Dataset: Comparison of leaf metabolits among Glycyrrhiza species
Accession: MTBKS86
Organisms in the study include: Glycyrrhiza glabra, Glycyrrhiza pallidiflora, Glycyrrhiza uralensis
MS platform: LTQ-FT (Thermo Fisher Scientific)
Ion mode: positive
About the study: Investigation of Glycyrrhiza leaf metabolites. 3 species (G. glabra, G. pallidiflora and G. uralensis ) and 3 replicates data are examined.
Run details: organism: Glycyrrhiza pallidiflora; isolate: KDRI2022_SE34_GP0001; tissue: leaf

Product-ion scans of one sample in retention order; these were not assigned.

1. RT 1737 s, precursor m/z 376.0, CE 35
308.0 100

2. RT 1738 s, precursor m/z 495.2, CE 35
229.2 5
231.2 5
245.1 6
287.2 13
289.1 100
409.3 6
451.2 65

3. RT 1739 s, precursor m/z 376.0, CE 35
308.0 100

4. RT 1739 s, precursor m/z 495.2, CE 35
229.1 5
231.2 5
245.1 6
287.2 12
289.1 100
409.2 6
451.2 67

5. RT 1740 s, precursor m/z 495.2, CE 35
229.1 5
245.0 5
287.1 14
289.1 100
409.3 6
451.2 74

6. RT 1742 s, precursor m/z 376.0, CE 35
308.0 100

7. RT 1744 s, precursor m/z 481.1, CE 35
319.1 100

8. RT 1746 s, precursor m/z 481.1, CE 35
319.1 100

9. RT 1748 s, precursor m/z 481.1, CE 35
319.1 100
463.1 4

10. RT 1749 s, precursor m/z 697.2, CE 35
287.1 100
329.1 5
449.1 32
534.9 11

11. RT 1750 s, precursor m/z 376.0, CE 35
308.0 100

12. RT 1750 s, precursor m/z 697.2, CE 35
287.1 100
329.1 5
449.1 34
535.0 10
